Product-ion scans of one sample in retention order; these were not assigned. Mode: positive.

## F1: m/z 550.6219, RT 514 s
117.0922=47  184.8902=31  190.9018=47  200.0772=31  208.9118=48  280.8962=44  282.2789=32  298.3068=32  298.3465=100  307.9539=40  448.9318=33  463.2297=43  547.3311=35  547.4893=32

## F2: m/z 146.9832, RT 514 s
105.0441=5  122.9672=6  123.9640=100  124.0161=4  129.0190=6  133.9568=11  138.9749=5  146.9812=23

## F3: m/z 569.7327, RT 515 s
81.0333=86  90.9759=57  101.0776=69  147.0057=61  284.8154=100  298.2699=59  300.2897=92  321.9376=61  347.1455=88  353.8005=90  429.2857=74  502.9613=67  566.4037=63  567.6301=69

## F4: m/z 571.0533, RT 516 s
99.0796=5  117.0909=9  157.1026=6  186.1253=8  215.1425=8  244.1656=5  255.1499=6  300.2885=8  387.7933=5  425.7260=5  518.8261=6  563.3769=7  568.5710=15  571.0580=100

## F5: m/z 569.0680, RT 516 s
81.0328=32  117.0923=87  175.1284=40  186.1257=60  215.1505=37  247.8313=30  282.2821=38  285.8286=33  300.2926=100  310.3188=58  311.3148=30  352.8055=45  533.6952=39  540.8020=46

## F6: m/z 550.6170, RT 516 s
80.9487=100  130.1123=34  175.1393=42  184.1100=34  226.9598=37  298.3466=96  302.7090=40  367.2915=54  368.3320=34  371.1824=57  402.7475=48  446.0906=46  453.0436=39  548.3850=51

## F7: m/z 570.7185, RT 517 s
80.9466=6  81.0345=4  115.0744=3  117.0911=3  175.1242=5  186.1240=6  215.1436=5  234.1771=4  247.8325=7  282.2704=4  300.2903=5  568.5670=10  568.7578=4  570.7176=100

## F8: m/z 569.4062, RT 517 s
117.0909=98  175.1127=44  186.1263=71  215.1422=70  254.2831=46  273.1776=44  300.2937=48  301.2951=52  325.8319=42  346.7878=46  392.9380=65  412.7680=71  503.3129=46  566.5673=100

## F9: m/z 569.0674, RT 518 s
80.9470=46  117.0914=72  186.1254=69  233.1831=82  247.8275=69  282.2781=60  284.8163=58  289.0805=42  299.3097=41  300.2971=45  310.3097=64  352.7922=46  565.5645=56  566.5647=100

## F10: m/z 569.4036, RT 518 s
81.0347=66  117.0872=50  184.8853=64  186.1276=47  215.1424=75  273.1886=55  282.2757=100  284.8294=50  291.2141=47  300.2845=88  337.1086=41  566.1333=41  566.3214=42  566.5593=82

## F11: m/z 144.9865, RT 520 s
85.0411=9  104.0454=8  117.9765=3  121.9664=100  123.9625=4  126.9712=4  131.9626=13

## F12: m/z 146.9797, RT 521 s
104.0463=20  105.0466=7  121.9690=16  123.9264=6  123.9628=100  130.0151=6  133.9640=17  146.9802=43

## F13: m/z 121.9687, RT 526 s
82.0654=12  106.0660=10  119.0130=12  121.9676=100

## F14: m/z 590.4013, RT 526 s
117.0913=6  175.1329=4  186.1247=5  190.9004=3  215.1464=3  244.1662=3  264.2696=9  291.2165=3  576.5693=5  587.5488=100  588.4863=4  588.5538=42  590.4008=100

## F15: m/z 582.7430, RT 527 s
80.9459=36  81.0283=49  99.0799=30  117.0881=81  157.0996=29  175.1292=33  184.8889=29  186.1282=69  215.1434=51  244.1662=100  247.8281=33  263.2446=37  331.2248=27  579.6594=36

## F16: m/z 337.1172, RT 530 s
149.1321=89  164.1392=74  226.2145=100  227.1745=59  249.0952=78  254.1333=89  255.9911=100  317.2057=63  319.1505=67  335.1896=59  335.2138=85  335.2611=100  335.3139=81

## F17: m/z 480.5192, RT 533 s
80.9474=7  90.9786=18  174.0359=9  184.8849=11  190.9045=8  195.0153=7  228.2254=8  283.1826=7  337.0985=10  352.7990=7  353.3253=7  464.4512=12  477.4280=9  480.5161=100

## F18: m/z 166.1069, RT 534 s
84.0471=11  90.0097=5  107.0617=4  115.9643=4  120.0824=6  124.0860=100  125.0724=8  125.0908=4  148.0872=16  149.0710=5

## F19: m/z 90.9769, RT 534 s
88.0037=100

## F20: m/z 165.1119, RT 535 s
83.0624=16  83.0834=6  84.0429=19  119.9602=10  120.0789=10  124.0872=100  124.1666=9  125.0716=16  137.1017=8  148.0860=22  165.1089=22

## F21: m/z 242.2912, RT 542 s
85.1032=27  106.9513=41  125.9784=24  152.9587=25  169.9881=34  170.0754=30  173.0114=30  174.0109=27  184.8944=100  226.1836=37

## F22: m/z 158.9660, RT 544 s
90.9762=100  117.9571=8  157.0804=5

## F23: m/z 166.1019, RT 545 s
83.0594=4  84.0447=4  120.0789=5  121.0773=3  122.0780=4  124.0874=100  125.0701=13

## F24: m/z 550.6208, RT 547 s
87.0426=1  121.0591=1  121.0992=2  157.0861=1  158.9640=3  184.8877=3  190.0189=2  226.9522=2  298.3470=7  299.3604=1  346.7919=2  383.1621=2  547.4645=1  550.6276=100

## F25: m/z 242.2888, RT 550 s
90.9785=49  106.9506=49  161.0585=57  161.9692=57  184.8891=100  199.0740=41  208.8911=39  216.1058=35

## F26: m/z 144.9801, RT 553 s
104.0444=3  121.9667=100  131.9611=11  144.9834=15

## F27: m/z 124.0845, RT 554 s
82.0649=1  83.0610=2  97.0750=1  107.0596=1  124.0874=100

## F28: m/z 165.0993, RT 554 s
84.0446=8  119.9729=7  123.0863=6  124.0872=100  125.0923=17  148.0892=9

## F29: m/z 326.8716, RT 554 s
90.9765=100  91.0006=10  110.1236=8  123.9409=6  158.9246=8  158.9641=79  159.9740=7  188.9072=10  203.8915=7  208.9231=8  228.9022=8  252.1148=8  283.8403=7  313.1028=10

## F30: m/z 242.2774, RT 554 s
85.1001=100  86.1087=44  90.9775=56  107.9658=37  115.9628=35  149.8115=53  174.0100=47  177.9660=46  180.9189=32  185.0867=39  213.9753=28

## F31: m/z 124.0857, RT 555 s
83.0594=2  84.0420=1  124.0875=100

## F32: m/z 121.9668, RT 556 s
96.9394=5  121.9664=100

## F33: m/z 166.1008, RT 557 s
84.0432=5  124.0880=98  125.0854=13  148.0855=13  150.0674=7  151.0121=4  166.0983=100

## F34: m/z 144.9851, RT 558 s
121.9664=100  123.9627=4  131.9620=13  144.9830=30

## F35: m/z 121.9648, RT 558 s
121.0793=14  121.9691=100  122.0699=32  122.0972=55

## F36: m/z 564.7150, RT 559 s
90.9751=32  169.0272=21  184.8870=20  226.9526=83  264.2661=34  282.2793=77  295.8966=17  311.2967=23  312.2957=18  561.3292=26  561.4935=45  562.3310=36  562.4844=52  564.7177=100

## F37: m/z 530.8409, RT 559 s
90.9762=18  153.0508=12  158.9401=12  158.9670=43  190.9048=18  200.9498=12  210.8742=14  224.0702=13  226.9503=100  284.8087=12  349.2083=13  358.9015=12  402.7222=13  465.2312=13

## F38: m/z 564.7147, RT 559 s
90.9772=47  158.9644=81  226.9519=81  282.2808=29  283.2831=29  300.2894=20  310.3136=45  311.2959=21  352.7989=46  544.5106=23  561.3271=46  561.4938=35  562.3265=29  564.7116=100

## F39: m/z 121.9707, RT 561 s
107.0748=100  118.9746=90

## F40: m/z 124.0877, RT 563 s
83.0606=2  124.0872=100

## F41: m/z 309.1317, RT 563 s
99.1161=5  106.9503=5  138.0149=4  142.9533=5  175.0963=6  241.9805=6  242.8508=4  246.9783=6  249.1198=5  251.1228=6  262.8652=7  270.2809=12  307.1981=4  309.1314=100

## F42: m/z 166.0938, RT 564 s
80.9500=7  84.0420=6  101.0468=9  106.0609=4  107.0612=19  108.0435=4  119.9728=4  123.0917=7  124.0868=100  125.0811=25  126.0743=6  126.1030=10  139.9850=6  148.0868=13

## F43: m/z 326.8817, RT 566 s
90.9770=100  132.9911=4  158.9636=39  172.0455=4  189.0267=4  190.9031=13  198.9949=4  208.9085=6  230.0109=3  233.8954=6  263.8874=7  281.8977=5  325.1804=4  325.2300=7

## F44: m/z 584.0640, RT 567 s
80.9459=24  147.0178=40  183.0700=19  190.9026=24  191.0145=25  215.1348=23  300.2918=23  327.2338=35  337.8687=20  449.1369=19  498.3932=22  575.9101=24  582.3669=52  584.0577=100

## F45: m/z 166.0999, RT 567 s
124.0869=100  125.0816=12  126.0758=5  131.0838=5  142.9804=5  148.0823=6  166.0974=90

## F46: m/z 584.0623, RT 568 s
80.9475=22  99.0831=13  175.9617=17  191.9023=11  216.9243=12  226.9413=11  263.9621=12  286.9076=12  295.9084=13  399.9354=11  517.9483=14  569.7375=18  582.3778=23  584.0651=100

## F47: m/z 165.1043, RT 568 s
83.0595=4  84.0409=5  123.0610=4  123.0861=4  124.0879=100  125.0588=5  125.0830=4  125.0952=5  126.0809=4  147.0862=4  148.1021=6

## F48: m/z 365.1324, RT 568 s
90.9780=8  158.9655=25  163.0629=4  172.9951=7  184.8955=7  226.8498=4  226.9495=20  304.1520=5  305.1079=5  307.1116=5  324.1272=5  345.1554=5  363.1804=11  365.1357=100

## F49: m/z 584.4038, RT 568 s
123.0473=14  177.1178=11  195.9681=16  201.0820=11  213.0069=11  237.2251=14  248.8599=13  264.9550=11  329.0636=10  570.3578=14  581.4484=12  582.3695=61  582.8729=10  584.3974=100

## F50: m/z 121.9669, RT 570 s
83.0608=15  121.9667=100

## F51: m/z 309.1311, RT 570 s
80.9473=3  101.0705=6  152.0076=6  162.9089=5  165.0094=4  167.1146=4  240.9069=3  260.9930=6  261.8231=3  270.2840=4  281.1600=4  307.1466=4  307.1845=15  309.1318=100

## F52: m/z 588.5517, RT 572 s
90.9767=18  184.9883=18  196.9742=12  216.9260=36  218.9187=13  352.9125=16  420.8908=18  447.3019=12  584.3915=14  585.0567=18  585.3101=15  585.3873=13  586.9821=17  588.5560=100

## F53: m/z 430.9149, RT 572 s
90.9783=43  152.0049=8  158.9629=25  184.8905=13  189.1028=7  216.9841=7  226.9513=100  235.2044=11  269.9922=8  317.8551=7  320.8764=15  427.3172=8  428.3098=9  429.2917=29

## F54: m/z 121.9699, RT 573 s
81.0451=9  91.0452=8  121.9662=100

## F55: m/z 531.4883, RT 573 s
90.9777=16  105.0031=5  158.9678=16  182.8921=5  184.8920=6  199.0125=5  226.9532=94  227.9548=11  352.8094=6  368.9421=5  436.9443=5  465.2312=6  529.3333=9  531.4851=100

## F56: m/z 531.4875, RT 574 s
90.9777=9  158.9643=8  162.9646=3  191.0158=8  226.9529=33  250.9421=3  271.1064=2  284.3001=2  294.9377=6  303.8306=3  396.9822=2  427.3337=2  529.8094=2  531.4879=100

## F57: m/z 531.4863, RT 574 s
80.9471=2  87.9772=2  90.9763=5  158.9653=3  184.8896=1  190.9002=1  226.9538=16  227.9571=1  270.9742=1  326.8734=1  355.1852=1  529.3361=2  529.3703=2  531.4869=100

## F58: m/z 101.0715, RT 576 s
83.0832=7  101.0707=100

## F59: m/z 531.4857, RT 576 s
90.9784=5  123.0472=2  134.9989=2  136.8876=2  158.9637=8  190.9064=3  195.9695=3  216.9222=2  226.9511=47  227.9582=2  284.8124=2  529.0320=2  529.3461=3  531.4869=100

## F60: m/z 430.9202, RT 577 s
90.9760=41  158.9634=24  160.9702=7  184.8896=8  189.0104=6  226.9180=9  226.9527=100  227.9425=7  244.9623=6  362.9259=10  367.3683=7  428.3102=13  428.3466=7  429.2861=28

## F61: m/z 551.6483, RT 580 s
139.0724=23  162.9128=16  184.0667=17  184.8911=33  213.1234=20  216.9203=52  255.0620=17  296.3339=22  298.3508=100  299.3542=42  481.2213=18  549.2335=16  549.3754=15  549.7283=18

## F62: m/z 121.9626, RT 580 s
82.0655=50  84.0646=100

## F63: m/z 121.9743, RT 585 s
98.9428=100

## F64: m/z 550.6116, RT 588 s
80.9482=25  81.0326=18  104.0120=19  158.9612=30  216.9196=84  226.9520=33  273.0705=25  277.1449=18  298.3473=100  299.3508=38  316.8800=20  358.1855=29  409.0229=19  483.2435=23

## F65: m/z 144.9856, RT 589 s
121.9666=100  123.9629=4  131.9610=11  144.9819=35

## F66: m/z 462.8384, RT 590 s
90.9755=71  156.9527=9  158.9410=7  158.9656=76  169.9910=6  173.9711=7  226.9520=100  256.9578=9  324.9823=5  329.1253=8  340.1847=6  403.0848=5  419.9927=5  461.3377=7

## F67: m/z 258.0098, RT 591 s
87.9751=8  90.9568=10  90.9768=100  91.9820=8  120.9550=7  147.0162=12  152.1359=8  173.0357=7  190.0133=7  190.9092=11  190.9784=7  191.0986=10  208.8839=10  240.2734=12

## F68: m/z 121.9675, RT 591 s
121.9653=100  122.0690=15  122.0949=40

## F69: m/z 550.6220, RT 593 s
80.9485=1  140.0722=2  216.8640=1  216.9255=2  226.9447=1  233.0313=1  252.8892=1  296.3322=3  298.3482=12  299.3460=2  343.2129=1  383.0637=1  512.9909=1  550.6282=100

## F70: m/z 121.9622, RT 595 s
120.9653=11  121.0904=10  121.9678=100  122.0753=15  122.0954=50

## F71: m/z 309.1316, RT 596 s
106.9512=5  121.0660=7  145.0583=6  175.0357=7  197.0617=4  208.9061=5  226.9542=4  241.0404=7  242.8511=8  251.0813=4  277.1327=5  282.9864=6  307.1429=7  309.1327=100

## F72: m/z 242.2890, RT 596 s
90.9757=13  107.0602=6  107.9677=10  108.9485=4  124.0868=4  173.0186=3  175.0337=3  195.9755=4  198.9572=3  202.1268=3  203.1139=3  225.1040=4  233.8989=5  242.2856=100

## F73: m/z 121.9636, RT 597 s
79.0521=5  121.9659=100

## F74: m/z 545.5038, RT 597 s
87.9774=13  140.0681=13  175.9559=11  189.1259=13  191.0102=11  242.1396=11  298.3404=12  418.9853=11  431.8683=19  475.8752=11  542.2834=11  543.1937=12  543.5540=12  545.5059=100

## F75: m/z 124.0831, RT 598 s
107.0608=1  124.0869=100

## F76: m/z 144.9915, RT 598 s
121.9663=100  131.9614=13

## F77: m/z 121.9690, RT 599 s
121.9656=100  122.0679=12  122.0951=20

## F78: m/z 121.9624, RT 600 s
83.0595=100  105.0690=53

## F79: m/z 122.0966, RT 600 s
95.0620=14  105.0718=13  107.0734=14  108.0635=19  120.0806=17  122.0983=100

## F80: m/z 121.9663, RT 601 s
118.9493=8  121.9649=100

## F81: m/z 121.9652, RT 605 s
109.5171=7  121.9660=100

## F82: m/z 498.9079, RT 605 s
87.9743=10  90.9766=37  104.9995=9  149.0464=10  150.9029=9  158.9652=43  195.0966=10  226.9520=100  283.1346=9  362.9240=17  415.0115=9  430.9671=9  488.3040=9  497.2729=13

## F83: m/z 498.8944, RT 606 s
108.9097=9  158.9635=10  184.8880=10  226.9507=100  263.9723=10  294.9450=13  325.1616=14  347.2264=9  362.9277=16  363.1819=11  453.2527=9  454.2726=13  496.3372=14  496.7513=9

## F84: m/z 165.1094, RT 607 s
81.0420=8  83.0606=11  84.0416=6  118.9649=4  120.0837=5  124.0887=100  125.0799=20  148.0517=6  148.0871=16  149.0832=4

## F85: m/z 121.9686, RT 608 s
120.0596=11  121.9668=100

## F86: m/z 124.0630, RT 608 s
82.0643=37  83.0609=37  84.0531=100

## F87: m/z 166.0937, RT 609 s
124.0868=100  125.0844=15  149.0793=6  155.9839=4

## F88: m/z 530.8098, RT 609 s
90.9769=21  158.9648=17  195.9776=9  200.9548=4  226.9200=4  226.9510=100  263.9486=4  286.0775=5  294.9502=4  334.0502=4  363.2252=4  386.9733=4  412.9208=4  472.5473=4

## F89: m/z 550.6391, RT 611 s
148.0956=1  216.9266=1  226.9533=2  243.9422=2  255.0787=1  298.3492=5  299.3547=1  345.2394=1  367.0040=1  383.0054=1  385.0862=1  482.9660=1  495.4257=1  550.6312=100

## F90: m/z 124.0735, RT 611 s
83.0629=100  84.0474=68

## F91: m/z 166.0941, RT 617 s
84.0441=9  124.0867=63  124.1187=3  125.0893=12  148.0881=8  149.0869=9  150.8422=6  166.0967=100

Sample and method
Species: Homo sapiens
Acquired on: impact
Study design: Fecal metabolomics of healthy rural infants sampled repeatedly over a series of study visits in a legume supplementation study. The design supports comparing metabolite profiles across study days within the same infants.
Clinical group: healthy
Material: feces
Method: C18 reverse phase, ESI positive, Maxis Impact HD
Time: day 24
Extract: ethanol-water (9:1)
Study: Malawi Legume Study
Repository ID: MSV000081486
